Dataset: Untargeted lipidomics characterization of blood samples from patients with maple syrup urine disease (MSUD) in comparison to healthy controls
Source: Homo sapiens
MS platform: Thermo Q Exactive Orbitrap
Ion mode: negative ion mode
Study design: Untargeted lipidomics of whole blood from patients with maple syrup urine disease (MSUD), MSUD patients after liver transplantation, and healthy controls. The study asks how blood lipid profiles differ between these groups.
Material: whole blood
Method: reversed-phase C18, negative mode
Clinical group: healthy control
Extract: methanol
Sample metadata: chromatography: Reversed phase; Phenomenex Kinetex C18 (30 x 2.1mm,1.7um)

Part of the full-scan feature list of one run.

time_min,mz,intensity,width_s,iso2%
1.36,560.265,9.1e3,6,-
1.36,373.275,8.7e3,2,-
1.36,255.160,6.3e3,3,-
1.37,339.254,1.3e5,4,-
1.37,429.192,1.7e4,15,-
1.37,365.234,1.0e4,6,-
1.37,257.212,8.8e3,9,-
1.37,181.009,6.1e3,6,-
1.38,460.208,1.0e4,5,-
1.38,187.060,8.4e3,4,-
1.38,425.255,4.7e4,8,-
1.38,409.224,2.3e4,7,-
1.38,255.247,1.2e4,2,-
1.38,498.931,1.0e4,7,-
1.38,202.072,5.7e3,2,-
1.39,271.228,1.4e5,18,-
1.39,491.262,1.9e4,5,-
1.39,561.303,1.9e4,11,-
1.39,556.268,1.2e4,15,-
1.39,245.140,8.1e3,12,-
1.39,177.967,8.0e3,2,-
1.39,267.109,7.9e3,16,-
1.39,282.958,5.8e3,3,-
1.40,489.214,4.2e4,11,-
1.40,534.985,3.7e4,3,-
1.40,506.990,2.6e4,3,-
1.40,442.994,1.3e4,3,-
1.40,476.227,1.0e4,3,-
1.40,498.284,9.4e3,2,-
1.40,438.199,9.0e3,2,-
1.40,513.122,7.0e3,2,-
1.40,167.143,6.8e3,6,-
1.40,234.158,6.3e3,4,-
1.40,288.182,6.2e3,2,-
1.40,392.977,1.3e4,3,-
1.40,217.039,1.1e4,25,-
1.40,450.263,7.8e3,6,-
1.40,188.082,6.6e3,3,-
1.41,297.125,2.7e4,3,-
1.41,491.338,8.7e3,3,-
1.41,562.279,6.6e3,2,-
1.42,401.255,1.5e4,13,-
1.42,570.342,1.3e4,3,-
1.42,180.066,6.1e3,4,-
1.42,152.034,6.1e3,3,-
1.42,560.300,4.7e4,14,-
1.42,520.305,2.3e4,5,-
1.42,191.983,1.7e4,81,-
1.42,588.333,1.5e4,2,-
1.42,452.278,1.1e4,16,-
1.42,255.247,1.1e4,4,-
1.42,226.145,7.7e3,5,-
1.43,341.212,1.3e4,2,-
1.43,181.086,1.1e4,56,-
1.43,195.905,1.0e4,43,-
1.43,312.227,8.2e3,5,-
1.43,221.154,8.0e3,6,-
1.43,180.102,7.5e3,9,-
1.43,316.890,7.4e3,6,-
1.44,239.165,3.2e4,6,-
1.44,431.317,2.6e4,4,-
1.44,618.342,2.5e4,4,-
1.44,500.216,1.3e4,2,-
1.44,351.254,1.1e4,22,-
1.44,417.228,9.9e3,5,-
1.44,177.091,8.5e3,5,-
1.44,136.050,6.7e3,6,-
1.44,229.181,6.5e3,5,-
1.44,270.169,5.8e3,7,-
1.45,363.255,9.2e4,9,-
1.45,476.279,7.9e4,4,-
1.45,540.273,4.5e4,3,-
1.45,499.209,2.1e4,3,-
1.45,468.273,1.2e4,2,-
1.45,278.221,8.7e3,7,-
1.45,182.509,7.6e3,3,-
1.46,429.301,9.4e4,4,-
1.46,517.277,4.5e4,4,-
1.46,474.261,2.2e4,3,-
1.46,195.138,1.1e4,18,-
1.46,143.020,1.1e4,40,-
1.46,489.322,1.0e4,2,-
1.46,271.941,8.6e3,3,-
1.46,245.140,7.9e3,7,-
1.46,159.014,7.4e3,7,-
1.46,331.140,7.0e3,4,-
1.47,259.192,1.1e4,3,-
1.48,376.226,1.4e5,4,-
1.48,421.156,1.3e5,4,29
1.48,448.174,1.1e5,4,12
1.48,431.184,1.1e5,3,-
1.48,355.168,3.9e4,3,-
1.48,385.179,3.6e4,4,-
1.48,485.104,2.2e4,3,-
1.48,504.273,1.7e4,8,-
1.48,311.296,1.4e4,60,-
1.48,447.134,8.0e3,8,-
1.48,136.075,7.7e3,11,-
1.48,562.315,7.7e3,11,-
1.48,270.003,7.0e3,3,-
1.48,282.244,6.8e3,9,-
1.49,236.977,3.0e4,93,-
1.49,307.228,2.2e4,8,-
1.49,232.975,1.7e4,65,-
1.49,525.666,1.3e4,2,-
1.49,141.018,1.3e4,10,-
1.49,513.225,1.0e4,4,-
1.49,161.913,7.4e3,11,-
1.49,177.967,7.3e3,4,-
1.49,179.070,6.7e3,4,-
1.50,317.212,3.0e5,4,-
1.50,301.217,4.2e4,4,-
1.50,518.290,2.3e4,4,-
1.50,675.347,1.1e4,5,-
1.50,653.536,7.0e3,2,-
1.51,596.358,8.4e4,5,-
1.51,469.281,4.8e4,5,-
1.51,309.153,1.4e4,19,-
1.51,360.193,1.3e4,2,-
1.51,277.145,9.5e3,20,-
1.51,432.193,1.0e5,3,-
1.51,576.333,7.7e4,3,-
1.51,570.342,2.0e4,3,-
1.51,207.102,1.1e4,7,-
1.51,568.326,9.1e3,2,-
1.51,329.161,6.8e3,6,-
1.52,513.665,7.9e4,3,-
1.52,337.133,1.6e4,3,-
1.52,225.149,1.4e4,39,-
1.52,255.246,1.2e4,14,-
1.52,341.109,8.5e3,5,-
1.52,271.941,8.1e3,2,-
1.52,223.145,7.8e3,4,-
1.52,520.304,7.7e3,4,-
1.53,468.273,1.3e4,3,-
1.53,279.124,8.3e3,4,-
1.53,466.257,7.9e3,2,-
1.53,253.181,6.6e3,9,-
1.53,293.176,6.4e3,6,-
1.53,459.203,1.1e5,7,-
1.53,343.228,5.6e4,5,-
1.53,223.170,4.3e4,4,-
1.53,513.122,1.8e4,6,-
1.53,451.171,1.6e4,8,-
1.53,468.237,1.3e4,2,-
1.53,409.296,1.3e4,6,-
1.53,379.156,1.1e4,5,-
1.53,343.213,9.7e3,30,-
1.53,163.075,8.8e3,28,-
1.53,438.295,8.4e3,11,-
1.54,544.307,1.1e5,4,-
1.54,594.342,5.1e4,7,-
1.54,284.223,1.8e4,2,-
1.54,566.310,1.5e4,6,-
1.54,620.357,1.2e4,8,-
1.54,305.212,9.3e3,7,-
1.54,432.868,8.2e3,5,-
1.54,189.076,6.9e3,6,-
1.55,598.373,1.8e4,4,-
1.55,407.280,1.4e4,2,-
1.55,483.333,9.4e3,3,-
1.55,240.968,7.6e3,6,-
1.55,1135.622,7.2e3,5,-
1.55,435.312,7.1e3,5,-
1.55,289.130,6.7e3,5,-
1.55,317.977,1.4e4,56,-
1.55,204.026,1.1e4,41,-
1.55,283.192,9.8e3,5,-
1.55,321.244,9.5e3,3,-
1.55,301.129,9.2e3,13,-
1.55,283.155,6.6e3,7,-
1.56,211.170,4.5e4,7,-
1.56,493.277,4.4e4,4,-
1.56,313.156,2.6e4,3,-
1.56,157.035,1.2e4,64,-
1.56,318.905,8.4e3,3,-
1.56,447.312,8.3e3,3,-
1.56,243.087,6.7e3,3,-
1.56,194.082,6.2e3,3,-
1.57,507.320,6.4e4,3,-
1.57,540.294,3.5e4,3,-
1.57,659.143,2.5e4,3,-
1.57,397.169,9.9e3,2,-
1.57,476.192,7.4e3,2,-
1.57,139.075,7.2e3,5,-
1.57,355.286,6.7e3,2,-
1.58,364.226,2.3e4,4,-
1.58,297.261,1.2e4,4,-
1.58,205.123,8.4e3,4,-
1.58,241.056,7.2e3,4,-
1.59,742.826,2.1e4,13,-
1.59,453.286,1.2e4,7,-
1.59,287.223,1.1e4,3,-
1.59,401.231,9.4e3,2,-
1.59,214.153,8.8e3,31,-
1.59,182.920,8.0e3,4,-
1.59,570.342,1.7e4,3,-
1.59,281.213,1.7e4,6,-
1.59,579.294,1.0e4,2,-
1.59,700.347,8.3e3,5,-
1.61,955.472,1.5e4,2,-
1.61,741.819,1.4e4,8,-
1.61,247.170,1.2e4,2,-
1.62,582.378,6.7e4,3,-
1.62,277.184,6.5e4,17,-
1.62,588.332,2.4e4,4,-
1.62,743.328,1.3e4,8,-
1.62,258.179,1.0e4,5,-
1.62,755.834,9.6e3,8,-
1.62,197.081,8.6e3,14,-
1.62,756.840,8.4e3,5,-
1.62,175.060,6.5e3,4,-
1.62,351.221,1.0e5,3,-
1.62,257.212,3.3e4,6,-
1.62,281.174,2.7e4,3,-
1.62,445.296,2.6e4,3,-
1.62,618.342,2.5e4,3,-
1.62,325.238,1.7e4,9,-
1.62,943.473,1.7e4,2,-
1.62,452.278,1.1e4,3,-
1.62,246.981,1.0e4,35,-
1.62,234.158,8.3e3,5,-
1.62,341.109,8.1e3,7,-
1.62,401.255,7.9e3,4,-
1.62,148.050,7.6e3,3,-
1.63,492.274,1.7e5,10,-
1.63,623.165,6.3e4,3,61
1.63,542.289,5.0e4,9,-
1.63,627.161,2.5e4,3,-
1.63,285.244,1.6e4,14,-
1.63,602.348,1.1e4,3,-
1.63,250.145,1.0e4,40,-
1.63,201.061,9.1e3,24,-
1.64,309.174,1.4e5,6,-
1.64,480.310,9.7e4,4,-
1.64,540.295,3.6e4,3,-
1.64,580.362,2.1e4,7,-
1.64,379.123,1.9e4,2,-
1.64,925.463,1.5e4,3,-
1.64,245.139,1.0e4,7,-
1.64,229.181,7.1e3,3,-
1.65,516.273,2.3e5,3,-
1.65,255.197,7.4e4,4,-
1.65,570.322,1.6e4,5,-
1.65,416.310,1.6e4,53,-
1.65,381.205,1.6e4,2,-
1.65,624.764,1.5e4,2,-
1.65,318.905,1.0e4,5,-
1.66,544.304,1.2e5,9,-
1.66,215.165,1.6e4,9,-
1.66,520.304,1.4e4,4,-
1.66,426.877,1.2e4,11,-
1.66,255.124,1.1e4,23,-
1.66,278.188,1.1e4,14,-
1.66,168.066,1.1e4,9,-
1.66,201.149,7.5e3,8,-
1.67,501.666,1.0e5,3,-
1.67,202.026,9.0e4,121,-
1.67,529.730,5.6e4,2,-
1.67,514.257,4.5e4,4,-
1.67,377.231,3.0e4,4,-
1.67,428.874,3.0e4,7,-
1.67,913.423,2.5e4,4,-
1.67,430.871,2.4e4,7,-
1.67,200.858,1.7e4,44,-
1.67,395.153,1.7e4,4,-
1.67,141.018,1.4e4,15,-
1.67,315.075,1.2e4,6,-
1.67,186.157,1.1e4,31,-
1.67,221.121,1.1e4,44,-
1.67,432.868,9.6e3,3,-
1.67,251.202,8.7e3,3,-
1.67,317.212,1.4e5,3,-
1.67,279.164,5.5e4,3,-
1.67,218.006,1.8e4,30,-
1.67,182.509,1.5e4,4,-
1.67,886.472,9.6e3,5,-
1.68,485.212,1.0e5,4,-
1.68,985.446,4.3e4,3,25
1.68,212.979,2.2e4,35,-
1.68,397.169,1.7e4,4,-
1.68,319.195,1.6e4,4,-
1.68,971.430,1.6e4,3,-
1.68,395.221,1.5e4,3,-
1.68,490.892,1.1e4,5,-
1.68,219.051,1.1e4,24,-
1.68,221.154,9.5e3,2,-
1.69,492.220,2.5e5,3,-
1.69,313.079,9.3e4,8,-
1.69,379.247,8.0e4,4,-
1.69,345.244,7.7e4,4,-
1.69,520.233,4.7e4,4,-
1.69,179.620,3.3e4,4,-
1.69,367.213,3.2e4,3,-
1.69,513.225,1.9e4,4,-
1.69,528.230,1.5e4,3,-
1.69,227.015,1.5e4,92,-
1.69,162.048,1.5e4,35,-
1.69,541.238,1.4e4,5,-
1.69,560.298,1.1e4,3,-
1.69,253.181,9.2e3,3,-
1.70,365.270,1.5e5,3,-
1.70,476.278,9.1e4,5,-
1.70,519.225,4.4e4,3,-
1.70,514.724,3.5e4,3,-
1.70,323.169,2.9e4,14,-
1.70,535.237,2.2e4,3,-
1.70,507.224,2.2e4,3,-
1.70,314.078,2.2e4,9,-
1.70,500.217,2.0e4,5,-
1.70,912.413,1.9e4,2,-
1.70,414.295,1.5e4,38,-
1.70,941.419,1.4e4,2,-
1.70,255.247,1.4e4,12,-
1.70,751.831,1.4e4,11,-
1.70,488.895,1.3e4,13,-
1.70,160.973,1.2e4,28,-
1.70,355.249,1.0e4,4,-
1.70,301.166,9.8e3,13,-
1.70,470.207,8.7e4,3,-
1.70,520.268,5.6e4,3,-
1.70,526.233,5.1e4,3,-
1.70,238.913,3.1e4,66,-
1.70,514.233,2.4e4,4,-
1.70,955.436,2.4e4,3,-
1.70,505.354,2.3e4,3,-
1.70,636.316,2.0e4,5,-
1.70,546.274,1.9e4,5,-
1.70,174.933,1.8e4,22,-
1.70,390.295,1.7e4,87,-
1.70,353.270,1.7e4,8,-
1.70,734.368,1.6e4,3,-
1.70,1013.478,1.5e4,2,-
1.70,161.934,1.3e4,26,-
1.70,328.237,1.2e4,41,-
1.70,139.075,9.8e3,5,-
1.71,477.214,1.3e5,3,-
1.71,353.200,1.1e5,4,-
1.71,506.235,9.8e4,4,-
1.71,321.244,8.9e4,6,-
1.71,498.220,5.0e4,4,-
1.71,491.212,4.0e4,3,-
1.71,542.246,2.8e4,3,-
1.71,540.273,2.2e4,3,-
1.71,162.061,2.2e4,6,-
1.71,750.824,1.5e4,14,-
1.71,735.331,1.3e4,5,-
1.71,377.270,1.3e4,8,-
1.71,479.338,1.2e4,27,-
1.72,514.673,2.6e5,3,-
1.72,540.294,4.0e4,2,-
1.72,393.172,3.9e4,6,-
1.72,523.268,3.8e4,2,-
1.72,571.176,3.3e4,12,-
1.72,341.212,2.7e4,2,-
1.72,538.279,2.6e4,2,-
1.72,1011.536,2.6e4,2,-
1.72,439.343,2.2e4,3,-
1.72,484.222,2.2e4,3,-
1.72,236.992,1.9e4,69,-
1.72,396.146,1.8e4,6,-
1.72,1287.394,1.6e4,9,-
1.72,623.669,1.5e4,6,-
1.72,127.039,1.4e4,67,-
1.72,239.201,1.0e4,5,-
1.73,672.188,1.4e5,13,-
1.73,233.154,1.2e5,5,-
1.73,630.178,8.8e4,10,-
1.73,494.289,7.3e4,6,-
1.73,505.228,6.2e4,3,-
1.73,672.224,4.3e4,11,-
1.73,545.307,3.9e4,5,-
1.73,341.270,3.2e4,4,-
1.73,696.166,3.1e4,8,-
1.73,654.155,2.7e4,10,-
1.73,447.312,2.4e4,3,-
1.73,1227.336,2.3e4,9,-
1.73,1307.398,1.4e4,6,-
1.73,626.285,1.1e4,8,-
1.73,1246.347,1.0e4,4,-
1.74,1229.332,1.9e5,9,40
1.74,615.170,1.2e5,12,10
1.74,1289.390,1.2e5,9,41
1.74,1247.342,7.3e4,10,38
1.74,491.230,3.7e4,4,-
1.74,540.249,2.8e4,3,-
1.74,539.240,1.8e4,5,-
1.74,696.202,1.6e4,12,-
1.74,650.139,1.5e4,7,-
1.74,211.097,1.5e4,36,-
1.74,602.162,1.4e4,8,-
1.74,939.441,1.4e4,2,-
1.74,136.075,8.1e3,4,-
1.74,481.354,7.5e4,3,-
1.74,397.227,6.6e4,5,-
1.74,568.268,5.6e4,2,-
1.74,466.258,2.7e4,4,-
1.74,710.150,2.6e4,13,55
1.74,533.240,1.5e4,5,-
1.74,534.248,1.1e4,5,-
